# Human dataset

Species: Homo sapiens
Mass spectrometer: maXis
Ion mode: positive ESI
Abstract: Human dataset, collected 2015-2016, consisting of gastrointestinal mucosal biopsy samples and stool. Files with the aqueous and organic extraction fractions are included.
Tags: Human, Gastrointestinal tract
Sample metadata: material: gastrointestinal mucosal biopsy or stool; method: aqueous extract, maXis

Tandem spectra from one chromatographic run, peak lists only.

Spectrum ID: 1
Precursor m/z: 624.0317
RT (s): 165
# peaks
m/z=331.952 intensity=2
m/z=393.970 intensity=3
m/z=455.985 intensity=2
m/z=475.992 intensity=3
m/z=477.987 intensity=5
m/z=540.004 intensity=12
m/z=558.015 intensity=4
m/z=622.029 intensity=100
m/z=624.033 intensity=2
END

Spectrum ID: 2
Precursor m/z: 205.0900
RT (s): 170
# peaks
m/z=86.017 intensity=9
m/z=98.000 intensity=8
m/z=98.979 intensity=10
m/z=100.990 intensity=48
m/z=104.031 intensity=11
m/z=112.993 intensity=11
m/z=118.997 intensity=9
m/z=119.012 intensity=9
m/z=122.035 intensity=9
m/z=126.039 intensity=26
m/z=133.020 intensity=15
m/z=139.050 intensity=60
m/z=140.053 intensity=11
m/z=145.017 intensity=100
m/z=152.054 intensity=10
m/z=161.063 intensity=76
m/z=163.027 intensity=55
m/z=181.037 intensity=14
m/z=183.078 intensity=20
m/z=189.043 intensity=42
m/z=191.038 intensity=9
m/z=205.090 intensity=9
END

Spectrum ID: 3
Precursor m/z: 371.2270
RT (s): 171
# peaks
m/z=89.058 intensity=7
m/z=123.025 intensity=7
m/z=129.101 intensity=11
m/z=133.085 intensity=100
m/z=134.086 intensity=6
m/z=151.096 intensity=7
m/z=177.112 intensity=36
m/z=183.118 intensity=6
m/z=202.106 intensity=7
m/z=239.147 intensity=7
m/z=243.037 intensity=6
m/z=247.933 intensity=13
m/z=267.981 intensity=6
m/z=271.753 intensity=8
m/z=280.975 intensity=6
m/z=302.932 intensity=7
m/z=313.200 intensity=8
m/z=320.104 intensity=6
m/z=327.818 intensity=7
m/z=327.994 intensity=6
m/z=328.048 intensity=7
m/z=355.952 intensity=11
END

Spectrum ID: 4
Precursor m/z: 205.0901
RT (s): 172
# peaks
m/z=98.974 intensity=7
m/z=100.990 intensity=24
m/z=112.988 intensity=7
m/z=113.035 intensity=12
m/z=124.988 intensity=13
m/z=125.037 intensity=7
m/z=126.043 intensity=8
m/z=133.016 intensity=6
m/z=139.050 intensity=28
m/z=143.004 intensity=9
m/z=145.016 intensity=100
m/z=146.023 intensity=9
m/z=159.035 intensity=10
m/z=161.016 intensity=10
m/z=161.063 intensity=44
m/z=162.062 intensity=12
m/z=163.026 intensity=35
m/z=181.039 intensity=14
m/z=183.074 intensity=11
m/z=187.026 intensity=11
m/z=189.044 intensity=45
m/z=205.091 intensity=12
END

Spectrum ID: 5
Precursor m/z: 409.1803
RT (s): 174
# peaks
m/z=91.054 intensity=6
m/z=110.066 intensity=5
m/z=112.090 intensity=6
m/z=120.082 intensity=5
m/z=129.100 intensity=10
m/z=159.120 intensity=5
m/z=163.142 intensity=5
m/z=176.977 intensity=8
m/z=177.037 intensity=5
m/z=188.014 intensity=5
m/z=188.071 intensity=6
m/z=215.101 intensity=6
m/z=264.175 intensity=6
m/z=278.031 intensity=5
m/z=341.236 intensity=5
m/z=341.306 intensity=5
m/z=357.243 intensity=5
m/z=361.829 intensity=6
m/z=362.328 intensity=5
m/z=398.200 intensity=5
m/z=407.189 intensity=13
m/z=409.181 intensity=100
END

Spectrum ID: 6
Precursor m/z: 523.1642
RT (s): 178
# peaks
m/z=163.024 intensity=11
m/z=213.076 intensity=23
m/z=233.066 intensity=17
m/z=249.041 intensity=12
m/z=251.083 intensity=26
m/z=259.082 intensity=18
m/z=275.054 intensity=12
m/z=277.091 intensity=26
m/z=277.112 intensity=12
m/z=293.067 intensity=13
m/z=321.123 intensity=11
m/z=337.097 intensity=9
m/z=338.093 intensity=8
m/z=365.144 intensity=12
m/z=366.145 intensity=8
m/z=381.119 intensity=17
m/z=409.172 intensity=100
m/z=410.177 intensity=22
m/z=411.186 intensity=9
m/z=425.147 intensity=48
m/z=426.146 intensity=12
m/z=431.158 intensity=11
END

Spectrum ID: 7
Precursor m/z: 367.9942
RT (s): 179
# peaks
m/z=100.970 intensity=12
m/z=109.101 intensity=8
m/z=124.944 intensity=7
m/z=129.097 intensity=7
m/z=133.085 intensity=100
m/z=141.962 intensity=7
m/z=152.022 intensity=7
m/z=159.087 intensity=8
m/z=162.007 intensity=7
m/z=166.893 intensity=7
m/z=169.166 intensity=8
m/z=177.110 intensity=43
m/z=212.176 intensity=7
m/z=221.136 intensity=10
m/z=247.935 intensity=16
m/z=250.981 intensity=9
m/z=279.973 intensity=7
m/z=287.810 intensity=7
m/z=298.898 intensity=7
m/z=336.137 intensity=9
m/z=337.211 intensity=8
m/z=358.961 intensity=7
END

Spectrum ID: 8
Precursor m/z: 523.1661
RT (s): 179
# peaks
m/z=147.036 intensity=7
m/z=189.043 intensity=8
m/z=205.016 intensity=8
m/z=209.082 intensity=6
m/z=213.080 intensity=7
m/z=233.068 intensity=36
m/z=249.042 intensity=8
m/z=251.079 intensity=16
m/z=277.095 intensity=16
m/z=278.098 intensity=6
m/z=286.157 intensity=6
m/z=321.120 intensity=23
m/z=322.125 intensity=9
m/z=365.148 intensity=17
m/z=381.119 intensity=12
m/z=409.173 intensity=100
m/z=409.228 intensity=6
m/z=410.177 intensity=14
m/z=423.145 intensity=8
m/z=425.145 intensity=52
m/z=426.148 intensity=15
m/z=427.142 intensity=6
END

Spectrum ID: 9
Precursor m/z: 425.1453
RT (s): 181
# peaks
m/z=116.962 intensity=23
m/z=129.104 intensity=26
m/z=136.074 intensity=29
m/z=143.118 intensity=27
m/z=160.988 intensity=23
m/z=182.130 intensity=38
m/z=200.136 intensity=29
m/z=205.014 intensity=37
m/z=210.126 intensity=29
m/z=248.034 intensity=33
m/z=249.041 intensity=59
m/z=250.043 intensity=23
m/z=263.058 intensity=42
m/z=275.054 intensity=22
m/z=293.066 intensity=46
m/z=310.180 intensity=22
m/z=313.205 intensity=36
m/z=331.211 intensity=26
m/z=337.093 intensity=91
m/z=338.095 intensity=34
m/z=381.120 intensity=100
m/z=425.146 intensity=99
END

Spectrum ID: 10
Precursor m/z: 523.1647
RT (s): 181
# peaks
m/z=120.080 intensity=9
m/z=129.101 intensity=13
m/z=160.044 intensity=13
m/z=189.043 intensity=11
m/z=205.015 intensity=9
m/z=207.052 intensity=16
m/z=213.078 intensity=13
m/z=233.068 intensity=37
m/z=249.042 intensity=10
m/z=251.079 intensity=23
m/z=277.095 intensity=29
m/z=293.066 intensity=20
m/z=321.117 intensity=21
m/z=337.093 intensity=10
m/z=338.104 intensity=10
m/z=365.148 intensity=25
m/z=366.147 intensity=8
m/z=409.172 intensity=100
m/z=410.175 intensity=23
m/z=425.145 intensity=47
m/z=426.143 intensity=12
m/z=431.152 intensity=9
END

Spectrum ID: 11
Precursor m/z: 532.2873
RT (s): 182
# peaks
m/z=114.065 intensity=10
m/z=116.070 intensity=13
m/z=129.099 intensity=10
m/z=158.094 intensity=16
m/z=175.119 intensity=21
m/z=185.094 intensity=11
m/z=187.110 intensity=9
m/z=196.104 intensity=9
m/z=197.124 intensity=17
m/z=198.125 intensity=10
m/z=229.127 intensity=21
m/z=240.122 intensity=9
m/z=255.098 intensity=12
m/z=287.141 intensity=9
m/z=318.219 intensity=10
m/z=327.192 intensity=10
m/z=327.250 intensity=9
m/z=335.081 intensity=9
m/z=342.214 intensity=20
m/z=394.058 intensity=10
m/z=452.812 intensity=10
m/z=532.291 intensity=100
END

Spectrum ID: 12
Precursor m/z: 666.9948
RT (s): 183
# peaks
m/z=154.130 intensity=8
m/z=159.113 intensity=7
m/z=199.102 intensity=7
m/z=250.963 intensity=8
m/z=276.033 intensity=7
m/z=298.040 intensity=9
m/z=312.191 intensity=7
m/z=341.655 intensity=7
m/z=359.155 intensity=7
m/z=396.924 intensity=8
m/z=405.416 intensity=8
m/z=409.169 intensity=16
m/z=463.102 intensity=8
m/z=475.226 intensity=8
m/z=477.994 intensity=12
m/z=540.001 intensity=12
m/z=558.021 intensity=13
m/z=602.018 intensity=15
m/z=603.036 intensity=8
m/z=622.027 intensity=100
m/z=623.025 intensity=21
m/z=623.111 intensity=8
END
